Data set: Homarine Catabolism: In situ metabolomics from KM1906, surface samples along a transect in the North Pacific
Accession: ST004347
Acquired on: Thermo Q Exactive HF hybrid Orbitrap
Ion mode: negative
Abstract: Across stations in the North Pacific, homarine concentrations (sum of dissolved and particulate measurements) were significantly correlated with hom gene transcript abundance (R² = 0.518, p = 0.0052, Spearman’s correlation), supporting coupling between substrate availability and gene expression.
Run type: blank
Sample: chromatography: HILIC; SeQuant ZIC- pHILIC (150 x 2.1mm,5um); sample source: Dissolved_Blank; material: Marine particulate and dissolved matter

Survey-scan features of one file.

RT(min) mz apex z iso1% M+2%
8.21 142.916 5.7e5 - - -
8.21 330.862 4.4e5 1 17 104
8.23 252.884 1.1e6 - - -
8.24 80.916 3.6e6 - - -
8.24 78.918 3.2e6 - - -
8.24 254.882 1.1e6 - - -
8.24 140.918 5.0e5 - - -
8.27 91.029 3.9e5 - - -
8.43 61.001 3.9e5 - - -
8.48 138.019 5.4e5 - - -
8.50 96.976 6.9e5 - - -
8.50 214.081 4.8e5 1 12 -
8.59 106.040 3.0e6 1 5 -
8.59 107.035 8.3e5 - - -
8.59 61.017 6.2e5 - - -
8.59 109.040 6.1e5 - - -
8.59 132.056 6.0e5 - - -
8.59 91.029 4.7e5 - - -
8.67 61.017 5.5e5 - - -
8.73 154.947 2.6e6 - - -
8.78 116.927 3.8e5 - - -
8.82 137.986 1.5e6 1 4 -
8.85 106.040 1.6e6 - - -
8.85 107.035 4.9e5 - - -
8.85 171.066 3.8e5 - - -
8.90 61.001 3.7e5 - - -
8.90 61.017 3.7e5 - - -
8.93 154.947 2.7e6 - - -
8.93 61.987 2.5e6 - - -
8.95 214.081 4.7e5 - - -
9.01 61.987 2.5e6 - - -
9.09 106.040 2.0e6 - - -
9.12 210.931 6.8e5 - - -
9.12 286.912 6.2e5 - - -
9.13 208.934 1.5e6 - - -
9.13 80.964 7.2e5 - - -
9.18 107.035 5.4e5 - - -
9.22 83.024 5.8e5 - - -
9.29 61.017 6.5e5 - - -
9.30 96.976 7.4e5 - - -
9.32 61.017 4.0e5 - - -
9.46 96.976 8.0e5 - - -
9.47 109.040 5.9e5 - - -
9.49 83.024 7.4e5 - - -
9.49 145.051 3.6e5 - - -
9.50 154.947 3.1e6 - - -
9.50 61.001 4.1e5 - - -
9.54 61.987 2.7e6 - - -
9.54 106.040 2.5e6 - - -
9.54 107.035 6.5e5 - - -
9.54 132.056 4.5e5 - - -
9.55 96.976 7.3e5 - - -
9.58 214.080 5.5e5 - - -
9.80 154.947 3.3e6 - - -
9.82 61.017 5.3e5 - - -
9.82 129.018 4.7e5 - - -
9.82 61.001 3.6e5 - - -
9.88 129.018 9.7e5 - - -
9.90 61.987 2.8e6 - - -
9.90 210.059 3.9e5 - - -
9.91 214.080 5.1e5 - - -
9.91 91.029 4.1e5 - - -
9.95 61.018 4.6e5 - - -
9.98 61.017 1.0e6 - - -
9.98 96.976 6.7e5 - - -
9.98 211.912 5.2e5 - - -
9.98 212.235 4.6e5 - - -
10.01 230.013 1.4e6 - - -
10.02 106.040 2.8e6 - - -
10.02 83.024 8.3e5 - - -
10.02 107.035 8.2e5 - - -
10.02 109.040 7.5e5 - - -
10.02 145.051 3.8e5 - - -
10.04 85.028 3.6e5 - - -
10.05 115.003 1.2e6 - - -
10.05 116.927 4.2e5 - - -
10.07 61.987 2.7e6 - - -
10.07 129.018 1.3e6 1 8 -
10.07 96.976 7.5e5 - - -
10.09 214.081 6.3e5 - - -
10.18 154.947 3.5e6 - - -
10.20 96.976 8.0e5 - - -
10.26 95.975 3.9e5 - - -
10.31 115.003 2.1e6 1 5 -
10.31 71.013 4.6e5 - - -
10.32 106.040 2.7e6 - - -
10.32 132.056 4.5e5 - - -
10.32 91.029 3.7e5 - - -
10.34 214.081 6.1e5 1 11 -
10.38 61.987 2.6e6 - - -
10.41 61.001 3.9e5 - - -
10.43 95.979 1.2e6 - - -
10.45 61.987 2.5e6 - - -
10.49 61.987 2.8e6 - - -
10.52 83.024 4.3e5 - - -
10.57 96.976 7.6e5 - - -
10.63 61.987 2.6e6 - - -
10.63 87.044 4.0e5 - - -
10.65 128.031 2.3e6 1 3 5
10.77 96.976 8.3e5 - - -
10.77 61.017 7.4e5 - - -
10.91 106.040 3.8e6 1 6 -
10.91 96.976 1.1e6 - - -
10.91 107.035 1.0e6 - - -
10.91 109.040 8.8e5 - - -
10.91 83.024 7.9e5 - - -
10.91 91.029 6.2e5 - - -
10.91 145.051 6.2e5 - - -
10.91 132.056 5.5e5 - - -
10.91 92.024 4.2e5 - - -
10.91 136.051 4.1e5 - - -
10.91 65.013 3.9e5 - - -
10.91 68.013 3.8e5 - - -
10.91 163.062 3.6e5 - - -
10.93 214.080 5.2e5 - - -
10.96 174.954 1.2e6 - - -
11.02 61.017 9.9e5 - - -
11.02 311.902 4.4e5 - - -
11.02 134.972 4.3e5 - - -
11.04 211.912 6.0e5 - - -
11.05 292.892 1.2e6 - - -
11.05 80.964 6.1e5 - - -
11.05 370.869 4.2e5 - - -
11.07 96.976 1.2e6 - - -
11.07 61.017 8.0e5 - - -
11.07 156.943 4.4e5 - - -
11.08 76.969 2.8e6 - - -
11.08 96.984 3.6e5 - - -
11.10 94.979 3.3e7 - - -
11.10 172.957 1.9e7 - - -
11.10 154.947 5.6e6 - - -
11.10 61.987 2.8e6 - - -
11.10 173.957 2.0e6 1 15 -
11.10 166.022 4.4e5 - - -
11.11 232.924 3.7e6 - - -
11.11 95.979 1.8e6 - - -
11.13 310.902 2.2e6 - - -
11.13 155.946 6.1e5 1 17 -
11.13 233.924 5.5e5 - - -
11.13 234.932 4.6e5 - - -
11.13 234.921 3.8e5 - - -
11.15 121.028 1.6e6 1 9 -
11.15 83.024 4.6e5 - - -
11.16 194.939 1.3e6 - - -
11.24 165.019 4.0e6 - - -
11.25 61.001 4.3e5 - - -
11.25 194.905 3.8e5 - - -
11.29 107.035 5.1e5 - - -
11.36 62.996 8.4e6 - - -
11.36 61.017 7.5e5 - - -
11.41 61.987 2.7e6 - - -
11.44 95.979 1.2e6 - - -
11.44 96.976 9.0e5 - - -
11.46 351.041 2.5e6 1 12 -
11.47 373.023 3.6e5 - - -
11.55 106.040 1.9e6 - - -
11.55 83.024 5.8e5 - - -
11.55 107.035 5.8e5 - - -
11.55 132.056 4.2e5 - - -
11.60 61.987 2.4e6 - - -
11.63 96.976 8.3e5 - - -
11.67 154.947 4.2e6 - - -
11.67 61.987 2.6e6 - - -
11.75 95.979 1.2e6 - - -
11.77 109.040 9.3e5 - - -
11.77 96.976 8.9e5 - - -
11.77 83.024 8.1e5 - - -
11.77 65.013 5.7e5 - - -
11.77 68.013 3.8e5 - - -
11.77 136.051 3.5e5 - - -
11.80 106.040 3.6e6 1 6 -
11.80 107.035 1.0e6 - - -
11.80 132.056 8.2e5 - - -
11.80 91.029 5.3e5 - - -
11.80 145.051 5.3e5 - - -
11.80 171.067 3.9e5 - - -
11.85 61.017 7.5e5 - - -
11.85 61.017 4.7e5 - - -
11.85 211.912 4.6e5 - - -
11.86 96.976 9.1e5 - - -
11.93 214.080 4.9e5 1 16 -
12.00 229.017 4.2e5 - - -
12.00 156.954 3.6e5 - - -
12.07 214.080 5.3e5 - - -
12.08 115.075 4.6e5 - - -
12.13 166.014 3.6e5 - - -
12.19 154.947 3.3e6 - - -
12.21 100.984 4.6e5 - - -
12.24 61.017 4.5e5 - - -
12.29 132.056 4.2e5 - - -
12.33 61.987 2.5e6 - - -
12.35 87.044 4.1e5 - - -
12.40 165.019 4.3e5 - - -
12.46 353.149 5.4e6 - - -
12.46 61.017 5.2e5 - - -
12.47 375.131 8.2e5 - - -
12.47 117.018 4.2e5 - - -
12.49 352.146 8.1e5 - - -
12.50 121.043 5.6e6 1 6 1
12.50 61.987 2.4e6 - - -
12.50 96.976 6.5e5 - - -
12.55 171.015 1.4e6 - - -
12.58 61.017 5.0e5 - - -
12.60 109.040 4.8e5 - - -
12.60 132.056 3.9e5 - - -
12.61 106.040 1.6e6 - - -
12.61 107.035 5.3e5 - - -
12.64 61.987 2.2e6 - - -
12.71 107.035 7.5e5 - - -
12.82 228.932 4.4e5 - - -
12.89 61.987 2.2e6 - - -
12.89 61.017 4.4e5 - - -
12.97 133.013 7.8e5 - - -
12.99 115.075 4.3e5 - - -
13.02 162.959 5.7e5 - - -
13.05 76.969 1.2e6 - - -
13.05 96.976 5.5e5 - - -
13.05 165.019 4.2e5 - - -
13.07 133.013 1.1e6 - - -
13.11 214.080 5.5e5 - - -
13.13 106.040 2.7e6 - - -
13.13 83.024 8.1e5 - - -
13.13 109.040 7.1e5 - - -
13.13 107.035 6.8e5 - - -
13.14 61.987 2.1e6 - - -
13.14 91.029 3.9e5 - - -
13.16 80.964 7.7e5 - - -
13.16 95.979 7.4e5 - - -
13.17 61.001 4.1e5 - - -
13.19 211.911 4.4e5 - - -
13.19 61.018 3.6e5 - - -
13.21 61.987 2.0e6 - - -
13.21 61.017 8.7e5 - - -
13.21 96.976 5.3e5 - - -
13.21 212.236 3.7e5 - - -
13.27 90.970 3.7e5 - - -
13.41 76.969 1.0e6 - - -
13.42 106.040 5.0e6 1 6 -
13.42 107.035 1.4e6 - - -
13.42 109.040 1.2e6 - - -
13.42 132.056 8.3e5 - - -
13.42 91.029 8.2e5 - - -
13.42 65.013 6.5e5 - - -
13.42 145.051 5.8e5 - - -
13.42 92.024 5.5e5 - - -
13.42 136.051 4.8e5 - - -
13.42 68.013 4.6e5 - - -
13.42 148.051 4.1e5 - - -
13.42 81.045 3.9e5 - - -
13.42 105.045 3.6e5 - - -
13.42 120.056 3.5e5 - - -
13.44 214.080 4.9e5 - - -
13.49 96.976 5.0e5 - - -
13.53 214.081 4.2e5 - - -
13.61 100.984 3.9e5 - - -
13.64 61.987 1.7e6 - - -
13.82 61.017 5.7e5 - - -
13.86 200.986 1.1e7 1 8 4
13.86 106.040 2.0e6 - - -
13.86 83.024 5.9e5 - - -
13.86 99.988 4.5e5 - - -
13.86 115.075 3.9e5 - - -
13.89 374.952 6.6e5 1 18 -
13.97 95.979 6.4e5 - - -
14.02 61.017 7.3e5 - - -
14.03 95.979 5.9e5 - - -
14.03 91.021 4.0e5 - - -
14.08 107.035 7.8e5 - - -
14.10 61.987 1.6e6 - - -
14.14 106.040 2.5e6 - - -
14.14 109.040 7.2e5 - - -
14.14 107.035 5.9e5 - - -
14.14 83.024 5.8e5 - - -
14.14 132.056 4.9e5 - - -
14.14 91.029 3.7e5 - - -
14.16 118.941 6.3e5 - - -
14.17 88.987 3.7e6 1 3 2
14.17 262.953 4.8e5 - - -
14.22 288.950 3.9e5 - - -
14.27 98.955 1.2e6 - - -
14.28 106.040 2.8e6 - - -
14.28 138.970 2.1e6 - - -
14.28 118.941 1.0e6 - - -
14.28 61.001 3.6e5 - - -
14.30 214.080 6.0e5 - - -
14.35 61.017 5.1e5 - - -
14.35 210.059 3.6e5 - - -
14.36 61.995 1.1e7 - - -
14.36 98.955 2.2e6 - - -
14.38 87.044 4.6e5 - - -
14.38 93.033 3.5e5 - - -
14.41 96.959 5.0e7 1 0 4
14.41 194.927 1.2e7 - - -
14.41 216.909 2.3e6 - - -
14.41 196.923 1.0e6 - - -
14.41 97.958 3.9e5 - - -
14.42 174.937 1.8e6 - - -
14.42 336.859 5.0e5 - - -
14.52 61.987 1.6e6 - - -
14.52 270.926 1.2e6 - - -
14.52 109.040 9.0e5 - - -
14.52 252.915 8.1e5 - - -
14.52 92.024 3.5e5 - - -
14.53 348.903 4.5e5 - - -
14.59 61.987 1.5e6 - - -
14.61 83.024 7.7e5 - - -
14.61 68.013 3.9e5 - - -
14.63 76.969 9.0e5 - - -
14.66 61.987 1.8e6 - - -
14.69 132.056 6.1e5 - - -
14.69 91.029 4.9e5 - - -
14.70 172.957 2.9e6 - - -
14.72 154.947 9.8e5 - - -
14.72 232.924 5.4e5 - - -
14.75 106.040 3.1e6 1 5 -
14.75 107.035 1.0e6 - - -
14.75 109.040 8.2e5 - - -
14.75 95.979 5.8e5 - - -
14.75 145.051 4.2e5 - - -
14.84 107.035 5.6e5 - - -
14.91 116.927 6.8e5 - - -
14.94 61.987 1.4e6 - - -
14.94 61.017 7.1e5 - - -
15.00 96.959 6.6e5 - - -
15.11 272.883 4.9e5 - - -
15.13 194.905 1.6e6 - - -
15.14 106.040 3.1e6 1 5 -
15.14 107.035 9.3e5 - - -
15.14 109.040 8.9e5 - - -
15.14 132.056 6.7e5 - - -
15.14 83.024 6.0e5 - - -
15.14 91.029 5.1e5 - - -
15.19 214.080 4.6e5 1 11 -
15.20 116.927 1.6e6 - - -
15.20 61.017 7.9e5 - - -
15.22 61.017 4.7e5 - - -
15.27 116.927 1.5e6 - - -
15.42 214.080 4.7e5 - - -
15.52 106.040 2.0e6 - - -
15.52 258.921 4.6e5 - - -
15.53 61.001 3.6e5 - - -
15.58 116.927 1.2e6 - - -
15.58 61.987 1.1e6 - - -
15.72 145.051 3.8e5 - - -
15.89 116.927 1.5e6 - - -
15.89 61.987 1.2e6 - - -
15.89 214.080 5.0e5 - - -
15.89 61.001 3.8e5 - - -
16.00 61.987 1.1e6 - - -
16.00 107.035 1.0e6 - - -
16.00 132.056 7.7e5 1 10 -
16.05 106.040 3.4e6 1 7 -
16.05 109.040 9.3e5 - - -
16.05 83.024 8.8e5 - - -
16.05 68.013 3.9e5 - - -
16.06 91.029 5.2e5 - - -
16.08 116.927 1.6e6 - - -
16.22 61.017 4.5e5 - - -
16.25 106.040 2.2e6 - - -
16.27 214.080 4.9e5 - - -
16.30 116.927 1.5e6 - - -
16.31 209.009 5.4e5 1 15 -
16.33 83.024 7.7e5 - - -
16.34 61.987 1.2e6 - - -
16.41 214.080 5.0e5 - - -
16.42 116.927 1.5e6 - - -
16.52 61.017 6.0e5 - - -
16.53 61.987 1.0e6 - - -
16.53 91.029 5.6e5 - - -
16.53 145.051 3.6e5 - - -
16.56 61.017 6.8e5 - - -
16.75 61.987 1.1e6 - - -
16.86 61.017 6.8e5 - - -
16.89 145.051 3.6e5 - - -
16.96 83.024 9.7e5 - - -
16.96 65.013 3.8e5 - - -
17.03 107.035 1.5e6 - - -
17.03 145.051 6.8e5 - - -
17.03 148.051 5.2e5 - - -
17.03 92.024 4.9e5 - - -
17.03 131.035 3.8e5 - - -
17.03 105.045 3.8e5 - - -
17.05 106.040 4.5e6 - - -
17.05 132.056 8.5e5 - - -
17.05 120.056 4.3e5 - - -
17.07 248.973 5.9e7 1 2 -
17.07 61.987 7.4e6 - - -
17.07 116.927 1.3e6 - - -
17.07 100.984 4.9e5 - - -
17.11 214.080 4.9e5 1 14 -
17.13 196.976 5.3e5 - - -
17.16 80.964 5.5e5 - - -
17.21 61.987 1.1e6 - - -
17.24 109.040 1.3e6 1 6 -
17.24 68.013 5.6e5 - - -
17.24 136.051 4.4e5 - - -
17.24 82.029 3.8e5 - - -
17.24 122.035 3.7e5 - - -
17.27 61.017 4.9e5 - - -
17.28 61.987 1.0e6 - - -
